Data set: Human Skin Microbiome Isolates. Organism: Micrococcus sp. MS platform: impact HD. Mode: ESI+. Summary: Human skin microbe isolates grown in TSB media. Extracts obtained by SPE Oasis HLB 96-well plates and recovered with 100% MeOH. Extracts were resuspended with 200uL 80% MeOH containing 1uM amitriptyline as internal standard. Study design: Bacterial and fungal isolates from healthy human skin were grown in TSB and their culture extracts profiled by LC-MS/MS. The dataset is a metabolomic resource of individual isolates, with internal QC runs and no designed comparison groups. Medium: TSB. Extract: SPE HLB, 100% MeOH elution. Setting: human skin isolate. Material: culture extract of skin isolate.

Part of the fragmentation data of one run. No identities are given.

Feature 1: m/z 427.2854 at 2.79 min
70.029/19  72.046/5  86.064/10  116.043/7  127.060/3  128.080/5  139.098/3  155.058/5  169.112/29  170.115/3  183.129/22  185.144/12  197.109/13  211.126/26  212.129/3  215.121/100  216.124/12  310.201/4

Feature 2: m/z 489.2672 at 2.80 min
70.030/53  86.063/24  116.042/51  120.053/36  129.076/21  136.050/84  147.052/21  171.055/18  183.128/79  211.126/72  217.116/32  229.138/30  233.112/100  244.114/43  245.113/57  261.109/45  279.121/33  341.172/22

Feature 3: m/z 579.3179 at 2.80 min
110.042/25  116.043/14  136.050/32  178.113/12  181.076/18  183.129/51  211.126/89  212.129/15  223.139/91  224.141/13  251.135/100  252.139/18  292.116/16  326.197/62  327.200/16  461.283/20  576.349/42  577.352/21

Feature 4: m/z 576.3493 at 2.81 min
110.042/38  116.042/16  136.050/7  138.041/8  178.113/22  183.129/68  184.132/9  211.126/77  212.129/12  223.138/100  224.141/16  229.138/12  251.135/84  252.138/14  326.197/38  327.200/8  461.283/14  576.349/18

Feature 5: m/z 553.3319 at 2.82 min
70.030/10  167.059/7  183.128/16  184.088/10  195.057/7  211.126/17  212.085/42  229.138/100  230.097/7  230.141/15  267.120/7  308.149/7  309.135/17  325.177/21  326.164/10  343.188/12  440.245/19  553.332/24

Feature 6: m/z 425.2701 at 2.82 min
70.030/42  86.064/22  116.042/32  120.053/20  129.076/9  136.050/10  155.059/13  169.112/99  171.127/12  183.129/87  184.132/12  185.143/10  197.109/48  211.126/100  212.130/11  215.121/86  310.201/15  312.180/10

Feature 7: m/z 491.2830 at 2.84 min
70.030/15  116.042/7  120.053/6  129.075/3  136.050/43  137.054/4  169.111/2  183.129/4  217.116/2  226.138/4  227.086/4  229.138/100  230.141/15  235.128/15  236.131/3  245.113/9

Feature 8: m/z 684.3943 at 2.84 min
70.030/3  86.064/7  133.035/4  185.145/5  213.069/8  215.122/17  230.097/100  231.100/12  243.119/90  244.122/13  328.213/3  329.172/7  342.193/3  356.210/47  357.213/11  427.286/6  455.282/11  456.286/3

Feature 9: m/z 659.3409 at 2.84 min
70.029/5  120.053/2  143.093/2  169.075/3  171.091/4  217.116/23  218.119/4  245.099/100  246.102/13  268.152/9  316.155/3  387.232/4  392.175/6  415.228/3  489.231/15  490.234/5  560.270/2

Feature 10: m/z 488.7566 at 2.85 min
70.030/7  116.042/4  120.053/3  129.076/2  136.050/19  147.052/3  183.129/3  227.086/5  229.138/100  230.141/8  235.128/15  244.114/8  245.114/4  263.125/2

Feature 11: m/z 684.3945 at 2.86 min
70.030/4  86.064/11  133.035/4  185.145/5  213.069/9  215.122/22  230.097/96  231.100/12  243.119/100  244.121/14  328.213/3  329.172/7  342.193/3  356.209/45  357.213/10  427.285/5  455.281/8  456.285/3

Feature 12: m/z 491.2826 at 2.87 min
70.030/29  84.048/8  116.042/11  120.053/13  129.076/28  130.023/11  136.050/50  147.052/30  169.111/11  183.129/12  227.086/18  229.138/100  230.141/14  235.128/14  244.113/50  245.115/10  408.218/11  426.229/16

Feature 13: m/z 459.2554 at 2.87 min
70.029/21  72.046/3  98.029/8  120.052/3  126.028/10  166.064/3  167.096/3  169.111/37  170.115/4  195.093/6  197.109/20  198.112/3  263.125/100  264.128/18  265.132/2  360.183/66  361.187/16  362.189/2

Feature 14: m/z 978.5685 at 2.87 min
244.114/36  245.117/5  426.229/8  440.245/22  441.249/5  511.321/4  523.285/5  539.317/15  540.321/4  553.333/4  622.356/5  636.372/3  707.447/5  735.443/29  736.446/11  737.448/3  976.557/4  978.567/100

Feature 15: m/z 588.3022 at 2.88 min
70.030/16  120.053/11  166.064/35  167.067/4  169.112/100  170.115/11  181.077/19  197.109/71  198.112/10  209.074/22  263.125/93  264.128/18  298.165/4  326.161/54  327.164/10  374.164/8  392.174/8  588.302/16

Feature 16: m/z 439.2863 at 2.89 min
70.029/19  86.064/9  98.029/9  126.028/9  167.096/3  183.129/22  184.132/3  195.094/4  211.126/13  229.138/100  230.142/14  326.197/68  327.201/14

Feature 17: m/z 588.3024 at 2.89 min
70.030/18  120.053/12  166.064/32  169.111/100  170.115/12  181.077/19  183.129/24  197.109/69  198.112/9  209.074/22  211.126/22  235.140/12  263.127/97  264.130/19  326.161/48  326.194/9  327.164/11  588.302/13

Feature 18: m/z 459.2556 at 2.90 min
70.029/22  72.045/3  86.063/3  98.029/8  120.053/3  126.028/9  129.076/3  155.058/4  166.064/3  169.112/39  170.114/4  183.128/3  195.093/5  197.109/21  263.125/100  264.128/18  360.183/66  361.186/14

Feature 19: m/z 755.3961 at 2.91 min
70.029/7  86.064/8  167.059/7  171.055/7  184.088/12  201.104/8  212.085/68  213.088/9  229.138/100  230.141/14  244.114/44  245.116/7  316.139/8  343.189/9  440.245/78  441.248/22  527.243/8  755.396/9

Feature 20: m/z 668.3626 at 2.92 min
70.030/6  167.060/8  183.129/2  184.088/11  195.057/6  201.105/10  212.085/57  213.088/7  229.103/4  229.138/100  230.141/14  264.121/3  309.137/7  326.161/6  343.189/7  423.218/4  440.245/41  441.248/11

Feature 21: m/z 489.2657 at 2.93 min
70.030/29  120.053/15  129.076/23  166.064/11  169.112/76  175.098/14  197.109/29  226.138/33  245.113/100  246.117/19  263.125/99  264.128/19  320.150/10  326.161/18  338.126/16  389.211/30  428.256/54  429.259/14

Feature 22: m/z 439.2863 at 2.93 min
70.030/27  86.064/18  98.029/7  116.043/3  126.028/8  129.076/3  183.129/100  184.132/9  195.093/4  199.161/6  211.126/49  212.130/6  229.138/93  230.141/12  231.153/9  324.217/4  326.197/58  327.200/11

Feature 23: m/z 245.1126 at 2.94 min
70.030/15  98.029/20  103.024/9  111.998/3  120.053/82  121.057/6  125.044/2  126.052/3  131.023/2  137.045/3  148.051/2  153.042/14  154.050/100  155.053/5  172.090/16  217.116/7  245.112/8

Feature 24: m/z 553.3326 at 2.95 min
70.030/4  86.064/3  126.028/4  141.077/2  155.094/4  183.092/4  195.093/4  200.120/26  201.123/3  228.118/6  229.138/81  230.141/12  325.177/3  326.197/100  327.200/22  328.203/2

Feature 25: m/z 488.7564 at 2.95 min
70.029/28  120.053/11  129.076/26  136.050/12  166.064/13  169.111/39  181.076/9  197.109/19  226.138/31  229.138/11  245.113/21  261.109/11  263.125/100  264.128/18  320.151/8  326.161/19  389.211/30  428.256/18

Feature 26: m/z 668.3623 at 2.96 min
70.030/14  86.064/8  129.076/7  155.058/13  167.060/8  171.055/14  183.129/9  184.088/11  201.105/10  212.085/52  229.138/100  230.141/14  244.114/11  245.099/8  343.188/8  440.246/38  441.247/10  555.312/9

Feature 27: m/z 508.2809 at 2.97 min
70.029/27  120.053/31  129.075/16  136.050/89  147.088/20  155.058/38  183.129/39  217.116/78  226.138/20  229.138/53  233.112/37  244.150/100  245.113/33  252.120/27  261.109/37  337.214/83  338.217/18  365.210/52

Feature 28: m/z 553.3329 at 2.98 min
70.030/6  86.064/4  126.028/4  141.077/3  155.094/4  183.092/4  195.093/4  200.120/27  201.123/4  228.118/7  229.138/86  230.141/13  325.176/2  326.197/100  327.200/23  328.203/2

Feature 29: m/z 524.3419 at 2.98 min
70.029/18  86.064/8  116.042/19  120.053/9  136.050/11  169.112/100  170.115/14  183.129/9  185.144/22  197.109/68  198.112/9  211.126/10  213.142/21  215.122/12  217.116/10  233.112/9  310.201/16  312.180/15

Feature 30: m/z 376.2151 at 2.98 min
70.030/34  86.064/4  103.024/4  110.042/4  116.042/4  120.053/68  121.057/5  130.023/2  147.051/3  171.127/3  183.128/12  199.124/2  217.116/13  229.138/100  230.141/10  244.113/4  245.114/4  263.124/4
